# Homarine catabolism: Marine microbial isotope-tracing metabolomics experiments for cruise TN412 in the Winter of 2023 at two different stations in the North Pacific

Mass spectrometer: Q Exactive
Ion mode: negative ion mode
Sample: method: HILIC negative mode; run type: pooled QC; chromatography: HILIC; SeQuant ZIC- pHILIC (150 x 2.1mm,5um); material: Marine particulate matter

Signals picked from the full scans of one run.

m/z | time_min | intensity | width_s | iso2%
179.057 | 17.16 | 6.2e4 | 18 | -
196.062 | 17.16 | 6.2e4 | 67 | -
100.003 | 17.16 | 5.0e4 | 63 | -
72.992 | 17.16 | 4.8e4 | 34 | -
119.035 | 17.16 | 4.5e4 | 17 | -
93.045 | 17.16 | 4.3e4 | 32 | -
172.051 | 17.16 | 4.2e4 | 28 | -
131.043 | 17.16 | 3.7e4 | 30 | -
82.040 | 17.18 | 4.0e5 | 46 | -
66.008 | 17.18 | 3.9e5 | 17 | -
81.045 | 17.18 | 3.7e5 | 42 | -
65.997 | 17.18 | 2.8e5 | 18 | -
98.024 | 17.18 | 2.2e5 | 53 | -
76.987 | 17.18 | 1.3e5 | 8 | -
111.019 | 17.18 | 1.3e5 | 19 | -
84.019 | 17.18 | 1.1e5 | 9 | -
108.056 | 17.18 | 1.0e5 | 62 | -
76.003 | 17.18 | 9.5e4 | 18 | -
191.057 | 17.18 | 6.1e4 | 25 | -
151.050 | 17.18 | 5.8e4 | 53 | -
94.040 | 17.18 | 5.0e4 | 8 | -
154.061 | 17.18 | 4.9e4 | 47 | -
97.003 | 17.18 | 4.8e4 | 23 | -
147.055 | 17.18 | 4.6e4 | 56 | -
73.016 | 17.18 | 4.3e4 | 24 | -
84.044 | 17.18 | 4.1e4 | 9 | -
101.034 | 17.19 | 4.9e4 | 96 | -
176.057 | 17.19 | 4.8e4 | 16 | -
87.019 | 17.19 | 4.8e4 | 58 | -
85.003 | 17.19 | 4.5e4 | 11 | -
85.040 | 17.19 | 4.1e4 | 23 | -
194.930 | 17.19 | 4.0e4 | 19 | -
134.894 | 17.21 | 7.2e4 | 60 | -
61.027 | 17.23 | 8.3e4 | 18 | -
212.017 | 17.23 | 3.8e4 | 53 | -
210.059 | 17.24 | 1.0e5 | 23 | -
72.008 | 17.24 | 5.8e4 | 41 | -
112.998 | 17.26 | 5.2e4 | 36 | -
157.011 | 17.26 | 4.0e4 | 15 | -
184.062 | 17.27 | 7.1e4 | 13 | -
200.057 | 17.27 | 4.2e4 | 17 | -
211.911 | 17.29 | 6.5e4 | 5 | -
93.020 | 17.29 | 4.5e4 | 10 | -
82.960 | 17.29 | 3.9e4 | 8 | -
101.023 | 17.32 | 6.5e4 | 12 | -
129.030 | 17.32 | 4.7e4 | 52 | -
162.030 | 17.32 | 3.8e4 | 5 | -
98.966 | 17.35 | 1.0e5 | 26 | -
61.027 | 17.35 | 8.1e4 | 17 | -
258.944 | 17.35 | 3.7e4 | 11 | -
149.035 | 17.37 | 4.2e4 | 21 | -
172.051 | 17.38 | 3.7e4 | 5 | -
61.036 | 17.40 | 7.3e4 | 19 | -
209.009 | 17.41 | 2.8e5 | 10 | -
173.977 | 17.41 | 4.4e4 | 79 | -
165.019 | 17.43 | 1.2e5 | 11 | -
76.990 | 17.46 | 3.6e5 | 76 | -
61.027 | 17.47 | 7.5e4 | 13 | -
73.016 | 17.49 | 4.7e4 | 16 | -
98.955 | 17.49 | 4.0e4 | 7 | -
61.115 | 17.51 | 1.7e5 | 33 | -
150.030 | 17.51 | 1.1e5 | 7 | -
156.056 | 17.51 | 8.9e4 | 27 | -
107.037 | 17.51 | 6.9e4 | 35 | -
115.029 | 17.51 | 6.8e4 | 10 | -
95.060 | 17.51 | 5.4e4 | 13 | -
172.051 | 17.51 | 5.0e4 | 10 | -
162.030 | 17.51 | 4.0e4 | 13 | -
108.044 | 17.51 | 3.9e4 | 7 | -
80.011 | 17.51 | 3.6e4 | 35 | -
109.941 | 17.52 | 5.4e4 | 17 | -
112.984 | 17.52 | 4.0e4 | 6 | -
222.930 | 17.54 | 4.2e4 | 12 | -
81.045 | 17.57 | 3.6e5 | 5 | -
107.043 | 17.57 | 2.8e5 | 12 | -
147.067 | 17.57 | 2.0e5 | 82 | -
160.051 | 17.57 | 1.5e5 | 11 | -
202.073 | 17.57 | 1.5e5 | 8 | -
187.062 | 17.57 | 1.2e5 | 12 | -
120.019 | 17.57 | 1.0e5 | 6 | -
98.035 | 17.57 | 9.4e4 | 19 | -
117.020 | 17.57 | 9.0e4 | 11 | -
137.046 | 17.57 | 8.2e4 | 11 | -
176.046 | 17.57 | 8.0e4 | 7 | -
191.093 | 17.57 | 8.0e4 | 13 | -
228.089 | 17.57 | 6.2e4 | 13 | -
188.057 | 17.57 | 6.2e4 | 34 | -
158.071 | 17.57 | 6.0e4 | 8 | -
176.082 | 17.57 | 5.7e4 | 14 | -
155.035 | 17.57 | 5.6e4 | 12 | -
207.953 | 17.57 | 4.9e4 | 7 | -
115.050 | 17.57 | 4.8e4 | 5 | -
148.062 | 17.57 | 4.7e4 | 6 | -
126.018 | 17.57 | 4.6e4 | 11 | -
159.030 | 17.57 | 4.6e4 | 9 | -
229.084 | 17.57 | 4.4e4 | 7 | -
61.017 | 17.58 | 4.1e5 | 7 | -
100.984 | 17.58 | 1.1e5 | 177 | -
152.046 | 17.58 | 1.0e5 | 6 | -
109.941 | 17.58 | 6.0e4 | 27 | -
